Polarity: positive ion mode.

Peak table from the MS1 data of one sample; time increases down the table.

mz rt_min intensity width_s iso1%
419.275 6.83 6.7e3 5 -
272.933 6.83 4.4e3 13 -
231.907 6.84 2.9e3 9 -
126.989 6.84 2.6e3 2 -
375.249 6.84 6.4e3 5 19
665.465 6.84 5.1e3 18 -
516.355 6.84 3.5e3 4 33
331.225 6.84 2.1e3 6 -
485.352 6.84 2.1e3 4 44
166.102 6.84 2.1e3 3 -
82.014 6.85 3.4e3 16 -
273.914 6.85 2.6e3 2 -
474.296 6.85 2.1e3 3 -
311.294 6.86 5.2e3 3 21
229.139 6.86 4.4e3 25 -
413.272 6.86 3.5e3 3 -
383.277 6.86 2.6e3 3 -
239.966 6.86 5.1e3 6 -
126.992 6.86 2.9e3 3 -
346.268 6.86 2.4e3 3 -
324.289 6.86 2.1e3 3 -
101.952 6.86 2.0e3 3 -
504.305 6.88 5.5e3 3 -
260.638 6.88 5.0e3 2 -
371.763 6.88 2.7e3 5 -
520.274 6.88 2.6e3 3 -
371.769 6.88 2.7e3 6 -
472.329 6.88 2.6e3 2 -
445.329 6.88 2.5e3 3 -
261.130 6.89 3.9e3 7 -
167.545 6.89 2.4e3 3 -
369.123 6.89 2.2e3 5 -
441.327 6.89 2.0e3 3 -
398.766 6.89 2.5e3 2 -
281.662 6.90 8.3e3 3 27
546.352 6.90 6.4e3 3 -
393.308 6.90 5.1e3 4 21
413.265 6.90 3.8e3 9 -
669.413 6.90 3.6e3 1 -
820.594 6.90 3.1e3 3 39
608.324 6.90 2.2e3 3 48
104.106 6.91 8.3e3 4 -
255.942 6.91 5.8e3 3 -
354.283 6.92 2.6e3 2 -
337.271 6.92 2.3e3 11 -
217.104 6.92 5.6e3 9 -
487.211 6.92 3.3e3 6 -
471.247 6.92 3.1e3 3 -
709.495 6.92 2.9e3 14 -
781.542 6.92 2.4e3 5 -
761.586 6.93 7.4e3 20 -
115.963 6.93 7.2e3 154 -
776.571 6.93 5.7e3 3 32
669.421 6.93 3.4e3 4 -
217.101 6.94 5.3e3 2 -
431.253 6.94 3.6e3 6 -
273.914 6.94 2.9e3 11 -
313.362 6.94 4.5e3 3 -
266.935 6.94 2.7e3 25 -
383.280 6.94 2.7e3 7 -
556.452 6.94 2.5e3 4 34
787.601 6.94 2.1e3 28 -
606.549 6.95 2.1e3 4 -
365.132 6.95 2.1e3 4 -
734.566 6.95 2.0e3 13 -
732.545 6.95 1.0e4 3 35
433.254 6.95 2.3e3 5 -
400.378 6.96 1.0e4 3 25
255.945 6.96 5.9e3 17 -
239.962 6.96 4.8e3 5 27
737.500 6.96 2.7e3 3 -
365.139 6.96 2.1e3 4 -
437.188 6.97 3.0e3 2 -
309.204 6.97 8.8e3 3 15
693.474 6.97 4.0e3 3 36
412.777 6.97 2.1e3 16 -
759.560 6.98 2.9e3 3 -
372.272 6.98 2.6e3 14 -
628.536 6.98 2.5e3 31 -
478.326 6.98 3.8e3 23 -
238.943 6.99 3.0e3 70 -
297.240 6.99 2.8e3 5 -
163.098 6.99 2.1e3 25 -
243.922 6.99 2.1e3 51 -
389.229 6.99 2.1e3 4 -
649.446 6.99 5.5e3 3 30
372.269 7.00 2.9e3 4 -
441.186 7.00 9.0e3 2 20
329.159 7.00 2.0e3 3 -
188.921 7.01 1.2e4 2 -
338.346 7.01 8.5e3 2 -
151.035 7.01 6.3e3 19 -
101.949 7.01 5.6e3 2 -
319.198 7.01 5.4e3 2 -
231.906 7.01 4.3e3 3 -
216.951 7.01 2.1e3 4 -
448.288 7.02 4.7e3 3 -
403.233 7.02 2.5e3 3 -
399.216 7.02 7.6e3 3 -
566.276 7.02 7.5e3 3 35
